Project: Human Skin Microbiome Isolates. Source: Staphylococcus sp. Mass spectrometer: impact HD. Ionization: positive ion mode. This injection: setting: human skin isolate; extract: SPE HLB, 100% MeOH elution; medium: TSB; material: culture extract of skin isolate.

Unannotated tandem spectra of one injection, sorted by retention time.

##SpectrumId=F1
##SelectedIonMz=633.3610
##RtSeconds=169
70.032;118
86.066;177
182.061;124
183.129;906
211.127;999
212.129;141
242.135;227
247.093;160
292.117;733
293.102;649
310.129;566
324.218;159
339.193;595
340.195;133
452.282;241
520.274;494
521.276;173
633.361;797

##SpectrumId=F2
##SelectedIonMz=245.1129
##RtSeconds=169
70.032;142
98.031;60
103.025;78
111.999;31
120.054;502
121.058;34
125.045;29
126.052;28
131.024;29
137.047;27
148.053;47
153.043;126
154.051;999
155.053;61
172.091;183
217.116;72
245.113;76

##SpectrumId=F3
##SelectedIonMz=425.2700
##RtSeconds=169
70.032;491
86.066;240
110.043;109
116.044;288
120.054;383
129.077;177
136.051;241
155.059;151
169.113;999
170.115;118
183.130;967
184.133;104
197.109;448
211.127;978
212.129;146
215.122;189
263.125;210
328.213;126

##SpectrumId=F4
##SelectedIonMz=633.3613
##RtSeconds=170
70.032;134
86.066;222
182.062;139
183.129;924
211.127;999
212.130;141
242.135;230
247.093;177
292.117;759
293.102;650
310.128;530
324.218;153
339.193;542
340.195;120
452.282;212
520.274;439
521.277;154
633.361;622

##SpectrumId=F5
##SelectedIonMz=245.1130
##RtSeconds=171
70.032;158
91.024;20
98.031;41
103.026;72
112.000;26
120.054;554
121.058;44
125.046;46
126.053;25
137.046;30
148.052;38
153.043;130
154.051;999
155.055;38
172.091;181
173.094;21
217.117;65
245.114;60

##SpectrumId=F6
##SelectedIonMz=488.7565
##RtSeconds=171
70.032;94
116.044;50
120.055;29
129.077;47
136.051;203
147.053;64
169.113;26
183.130;31
227.086;49
229.139;999
230.142;85
235.129;139
244.114;164
245.115;32
263.125;29
408.218;23
426.229;37

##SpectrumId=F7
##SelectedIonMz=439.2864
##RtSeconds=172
70.032;197
86.066;89
98.031;80
126.029;88
129.077;27
167.097;21
169.112;32
183.129;197
184.132;29
195.094;42
211.126;118
229.139;999
230.142;150
263.126;22
326.197;604
327.200;136

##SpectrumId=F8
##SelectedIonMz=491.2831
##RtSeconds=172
70.032;634
84.050;538
116.044;924
120.054;407
129.077;999
130.025;197
136.051;684
147.053;459
169.112;475
197.110;196
217.117;324
226.138;452
227.087;518
229.138;588
240.118;200
244.115;647
245.113;268
426.229;215

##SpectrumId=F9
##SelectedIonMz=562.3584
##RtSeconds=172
70.032;44
72.048;102
86.065;37
120.054;42
129.077;51
155.059;35
166.065;47
171.055;49
171.128;759
172.132;100
189.068;33
199.126;999
200.129;132
253.176;36
265.141;99
279.121;66
298.200;275
299.204;68

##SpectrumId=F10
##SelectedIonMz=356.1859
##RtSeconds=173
70.032;299
84.050;234
86.065;501
110.044;999
120.054;272
129.077;456
136.051;116
155.096;177
166.039;257
176.098;174
199.088;132
201.105;954
234.107;138
251.135;155
263.125;499
284.186;106
291.133;136
294.169;178

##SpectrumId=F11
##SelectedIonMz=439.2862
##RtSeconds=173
70.032;206
86.065;97
98.031;86
126.029;88
129.077;26
167.096;23
169.112;35
183.129;201
184.132;29
195.094;42
211.126;120
229.139;999
230.142;158
326.197;616
327.200;136

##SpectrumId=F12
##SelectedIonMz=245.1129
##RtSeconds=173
70.032;136
91.024;23
98.031;185
103.026;78
105.042;21
111.999;31
120.054;774
121.057;49
125.045;27
126.053;34
131.024;28
137.046;32
153.043;128
154.051;999
155.054;59
172.091;165
217.116;68
245.113;92

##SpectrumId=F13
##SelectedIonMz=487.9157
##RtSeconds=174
70.032;88
84.050;63
116.044;200
120.054;130
129.077;107
136.051;57
169.113;136
197.110;45
217.116;97
226.139;88
227.086;107
240.119;39
245.114;999
246.117;159
263.126;43
326.161;26
389.178;43
428.256;55

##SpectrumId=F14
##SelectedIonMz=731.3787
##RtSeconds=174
84.049;154
116.044;343
129.077;301
169.112;184
197.109;167
226.139;235
227.086;647
240.119;190
245.106;151
326.161;223
389.178;354
441.229;171
633.312;174
673.844;296
674.347;244
674.847;136
714.385;126
731.378;999

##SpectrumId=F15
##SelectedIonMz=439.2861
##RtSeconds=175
70.032;226
86.066;119
98.031;87
126.029;90
129.076;31
167.096;24
183.129;397
184.132;50
195.094;46
211.126;203
212.129;26
226.138;21
229.139;999
230.142;149
231.150;25
326.197;613
327.200;142

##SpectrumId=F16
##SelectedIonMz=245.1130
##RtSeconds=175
70.032;148
98.031;193
103.026;89
105.041;27
111.999;28
120.054;810
121.058;52
125.045;28
126.053;37
131.024;26
137.046;31
148.053;23
153.043;130
154.051;999
155.054;58
172.091;181
217.117;67
245.113;80

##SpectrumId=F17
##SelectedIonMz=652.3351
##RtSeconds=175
70.032;87
136.051;200
183.129;236
184.132;30
211.127;337
212.129;47
233.113;135
261.109;98
279.121;999
280.124;176
356.188;36
374.199;126
375.203;31
442.192;116
443.195;37
471.256;26
539.248;42
652.334;161

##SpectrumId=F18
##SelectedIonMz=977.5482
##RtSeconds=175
155.058;20
171.055;25
175.099;20
189.068;24
244.114;26
285.143;16
326.197;18
354.205;24
357.168;21
411.229;28
437.198;17
511.284;21
568.308;19
652.335;15
737.471;24
974.476;28
975.484;16
977.547;999

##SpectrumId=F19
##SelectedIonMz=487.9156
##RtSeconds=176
70.032;134
84.050;94
116.044;267
120.054;166
129.077;162
136.051;90
169.112;166
197.110;71
217.116;122
226.139;133
227.086;127
240.119;47
245.113;999
246.117;150
263.125;138
326.160;56
389.180;58
389.209;62

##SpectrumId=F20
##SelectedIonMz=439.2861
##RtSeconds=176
70.032;247
86.065;155
98.031;78
116.044;116
126.029;97
129.077;39
183.129;924
184.132;120
195.094;32
211.126;728
212.129;114
229.138;999
230.141;157
272.122;37
324.218;73
326.197;558
327.200;127
439.286;40

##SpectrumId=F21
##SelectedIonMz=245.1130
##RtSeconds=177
70.032;186
86.066;42
91.024;32
98.031;233
103.026;101
105.041;28
111.999;33
120.054;876
121.058;70
125.046;28
126.053;35
137.046;29
153.043;128
154.051;999
155.054;58
172.091;170
217.117;73
245.113;91

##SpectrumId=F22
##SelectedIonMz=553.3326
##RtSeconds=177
70.032;62
86.066;43
126.029;44
129.077;26
136.051;24
141.078;33
155.095;51
183.093;47
183.129;28
195.094;53
200.121;277
201.123;39
228.118;75
229.138;899
230.142;137
325.175;25
326.197;999
327.200;243

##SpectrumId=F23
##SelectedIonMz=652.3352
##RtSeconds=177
70.032;179
86.066;110
129.077;105
136.051;374
155.059;109
171.056;112
183.129;393
211.126;480
212.127;106
229.138;107
233.112;177
261.109;136
279.121;999
280.124;204
374.199;125
427.248;100
442.192;106
652.333;166

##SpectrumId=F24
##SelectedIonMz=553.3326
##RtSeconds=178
70.032;93
86.066;62
120.055;34
129.077;47
136.051;48
155.095;46
183.093;47
183.129;79
195.094;42
200.121;244
201.123;35
211.125;95
228.117;72
229.139;895
230.142;133
247.096;125
326.197;999
327.200;240

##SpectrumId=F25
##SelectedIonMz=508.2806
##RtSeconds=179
70.032;205
120.054;127
136.051;581
147.089;89
155.059;216
183.129;219
217.116;360
226.139;93
229.138;999
230.141;188
233.113;161
244.150;462
245.113;142
249.145;125
252.120;132
261.109;161
337.214;376
365.210;237

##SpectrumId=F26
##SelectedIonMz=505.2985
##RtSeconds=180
70.032;297
120.054;154
129.077;102
136.051;784
147.089;114
155.059;377
183.129;339
217.116;321
226.139;95
229.138;999
230.141;166
233.112;131
244.150;385
245.113;112
249.145;128
252.119;168
337.214;361
365.210;176

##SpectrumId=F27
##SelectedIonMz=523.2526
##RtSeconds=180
70.032;370
116.043;267
120.054;533
136.051;999
155.059;283
183.129;235
211.126;174
215.122;302
217.116;949
218.120;137
233.112;656
234.116;131
245.113;493
255.131;145
261.109;600
262.112;128
263.124;356
360.182;126

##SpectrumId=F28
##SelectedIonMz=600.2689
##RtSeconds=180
70.032;339
86.066;485
102.026;532
129.077;243
150.035;279
181.077;560
183.129;578
197.109;773
209.074;689
211.126;478
215.122;472
263.126;346
338.125;999
339.128;247
392.211;224
423.217;364
489.267;824
490.269;216

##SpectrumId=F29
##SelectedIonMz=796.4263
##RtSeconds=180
136.051;85
183.129;375
211.126;272
242.135;86
247.092;60
249.145;144
277.141;133
292.117;406
293.102;392
294.104;62
310.129;481
311.131;79
339.193;594
340.195;117
374.199;91
520.273;999
521.276;321
796.425;64

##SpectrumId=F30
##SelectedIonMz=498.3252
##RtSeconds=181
70.032;67
86.065;52
127.061;483
128.064;38
155.059;999
156.062;95
183.129;84
185.145;33
211.126;32
229.138;95
231.153;41
240.155;204
241.158;36
250.140;36
268.152;262
269.155;49
339.230;87
367.226;42
